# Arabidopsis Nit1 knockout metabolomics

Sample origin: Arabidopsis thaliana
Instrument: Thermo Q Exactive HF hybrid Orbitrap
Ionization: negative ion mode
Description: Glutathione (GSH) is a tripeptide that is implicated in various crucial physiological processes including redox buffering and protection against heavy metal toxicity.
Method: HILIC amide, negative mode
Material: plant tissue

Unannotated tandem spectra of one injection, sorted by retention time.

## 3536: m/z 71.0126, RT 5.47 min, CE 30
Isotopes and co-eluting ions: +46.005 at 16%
53.0020 111
68.9968 28
71.0125 999

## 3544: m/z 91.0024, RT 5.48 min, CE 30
62.0652 999
62.9099 877

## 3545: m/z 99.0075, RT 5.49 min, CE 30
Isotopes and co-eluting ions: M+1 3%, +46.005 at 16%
54.9040 17
71.0125 999
99.0076 111

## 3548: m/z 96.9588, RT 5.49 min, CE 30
79.9561 65
96.9589 999

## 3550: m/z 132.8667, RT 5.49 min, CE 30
71.0125 574
72.9918 131
89.0233 72
115.0025 999
132.8668 143

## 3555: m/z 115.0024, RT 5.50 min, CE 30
50.8561 53
51.6301 42
60.7532 43
71.0125 999
82.3300 43
115.0022 48

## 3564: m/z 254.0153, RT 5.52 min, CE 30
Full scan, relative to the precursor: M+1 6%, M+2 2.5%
61.9870 999

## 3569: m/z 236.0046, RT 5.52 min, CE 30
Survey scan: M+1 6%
61.9870 999
142.9976 101
173.0086 14
213.9180 19

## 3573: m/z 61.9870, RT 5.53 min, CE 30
61.9870 999

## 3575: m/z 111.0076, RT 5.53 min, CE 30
55.0175 262
83.0126 999
111.0076 184

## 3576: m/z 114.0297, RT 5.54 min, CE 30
59.0238 81
62.9107 15
71.0237 317
114.0298 999

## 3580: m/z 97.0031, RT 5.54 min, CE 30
78.9578 130
79.9560 520
97.0031 999

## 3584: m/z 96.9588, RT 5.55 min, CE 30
78.9576 28
79.9561 59
96.9589 999

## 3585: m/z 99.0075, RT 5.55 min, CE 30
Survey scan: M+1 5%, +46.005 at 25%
53.0020 19
68.9969 24
71.0125 999
99.0074 102

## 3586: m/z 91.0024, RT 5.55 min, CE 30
50.0921 826
58.2439 999
58.4316 893
83.1723 822

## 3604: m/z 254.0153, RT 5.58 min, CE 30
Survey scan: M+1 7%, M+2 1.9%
61.9870 999

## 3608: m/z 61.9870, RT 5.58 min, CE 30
61.9870 999

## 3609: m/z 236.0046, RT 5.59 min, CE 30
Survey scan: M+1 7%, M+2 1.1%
61.9870 999
142.9976 113
173.0081 14

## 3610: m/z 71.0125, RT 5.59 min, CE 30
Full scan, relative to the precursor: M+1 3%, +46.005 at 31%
51.6361 12
51.8046 12
53.0020 94
68.9969 40
71.0125 999

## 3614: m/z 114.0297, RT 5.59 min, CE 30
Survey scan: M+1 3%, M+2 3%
59.0236 88
71.0237 368
72.9432 50
114.0297 999

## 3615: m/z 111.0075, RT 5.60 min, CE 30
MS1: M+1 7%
55.0176 256
61.7314 21
67.1299 20
74.5268 23
83.0126 999
111.0077 168

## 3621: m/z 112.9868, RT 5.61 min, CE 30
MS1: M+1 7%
53.6935 212
57.4663 227
68.9945 999
72.9919 342
85.0281 239
103.7444 247

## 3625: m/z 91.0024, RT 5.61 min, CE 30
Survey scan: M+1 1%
65.5600 999
82.7656 909

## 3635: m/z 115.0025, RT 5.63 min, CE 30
66.9813 194
71.0125 999
90.0585 173

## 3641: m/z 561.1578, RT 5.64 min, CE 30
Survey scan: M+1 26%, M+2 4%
61.9870 999

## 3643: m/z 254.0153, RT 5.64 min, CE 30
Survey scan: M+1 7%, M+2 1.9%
61.9870 999

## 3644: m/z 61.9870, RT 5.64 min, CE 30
61.9870 999

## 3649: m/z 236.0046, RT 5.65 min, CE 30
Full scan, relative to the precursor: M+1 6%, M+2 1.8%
61.9870 999
142.9976 110
173.0080 11

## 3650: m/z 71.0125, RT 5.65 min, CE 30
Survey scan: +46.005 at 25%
52.4557 12
53.0019 102
68.9969 14
71.0125 999

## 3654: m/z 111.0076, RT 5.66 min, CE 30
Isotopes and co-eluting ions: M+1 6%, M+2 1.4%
55.0176 240
71.6982 24
76.6788 22
78.4027 26
83.0126 999
111.0078 191

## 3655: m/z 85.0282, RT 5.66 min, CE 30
55.0177 999
72.5463 933
85.0282 845

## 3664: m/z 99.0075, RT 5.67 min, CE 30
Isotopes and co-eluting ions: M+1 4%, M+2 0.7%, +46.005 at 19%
53.0020 24
68.9969 14
71.0125 999
99.0075 98

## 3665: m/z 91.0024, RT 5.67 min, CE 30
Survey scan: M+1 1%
79.4853 999

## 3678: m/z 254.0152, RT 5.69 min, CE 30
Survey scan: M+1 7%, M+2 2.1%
61.9870 999
142.9978 11
212.6942 21

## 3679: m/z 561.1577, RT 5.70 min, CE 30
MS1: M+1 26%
61.9870 999

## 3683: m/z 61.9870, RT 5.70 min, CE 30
61.9870 999

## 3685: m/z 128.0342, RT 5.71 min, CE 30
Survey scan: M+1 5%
82.0283 18
128.0342 999

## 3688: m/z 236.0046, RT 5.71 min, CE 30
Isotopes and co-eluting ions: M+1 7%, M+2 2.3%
61.9870 999
142.9976 108

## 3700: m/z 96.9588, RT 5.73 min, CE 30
79.9561 59
96.9589 999

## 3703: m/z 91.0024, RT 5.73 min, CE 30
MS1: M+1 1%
50.2751 861
70.9648 733
77.2786 999

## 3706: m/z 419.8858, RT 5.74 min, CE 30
59.0126 10
74.9897 296
79.9561 104
85.0283 24
95.9511 318
96.9588 999
101.0232 10
178.0358 62
195.0328 23
226.9874 17
241.0024 27
259.0129 53
274.9903 29

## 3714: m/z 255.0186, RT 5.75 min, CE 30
61.9870 999
62.9840 49
62.9913 16

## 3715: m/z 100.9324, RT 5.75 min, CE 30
71.0125 40
73.0281 88
100.9323 999

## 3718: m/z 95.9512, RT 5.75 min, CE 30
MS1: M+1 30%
54.1519 33
65.6231 34
71.9775 33
78.3799 33
79.9561 51
95.9511 999

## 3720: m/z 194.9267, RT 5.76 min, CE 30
74.9898 83
96.9589 999
107.0489 21
151.0391 45
194.9271 18

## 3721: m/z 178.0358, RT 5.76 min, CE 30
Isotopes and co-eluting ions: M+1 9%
58.1703 13
77.2771 12
93.4350 14
130.0321 70
178.0360 999

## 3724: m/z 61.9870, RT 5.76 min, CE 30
61.9870 999

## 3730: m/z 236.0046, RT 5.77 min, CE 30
61.9870 999
142.9976 104
173.0086 10

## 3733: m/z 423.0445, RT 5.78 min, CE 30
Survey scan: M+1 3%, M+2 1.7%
74.9897 287
75.9890 19
75.9931 51
76.9855 122
77.9889 27
79.9561 114
81.9519 52
85.0282 27
95.9511 363
96.9589 998
97.9471 148
97.9583 52
98.9548 446
98.9629 78
101.0233 16
178.0360 10
180.0319 30
181.0345 20
259.0122 24
260.0160 28
276.9851 18
423.0464 999

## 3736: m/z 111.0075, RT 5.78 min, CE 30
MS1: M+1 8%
54.9359 28
55.0174 288
83.0126 999
111.0076 171

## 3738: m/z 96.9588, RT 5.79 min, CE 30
78.9577 8
79.9561 61
96.9589 999
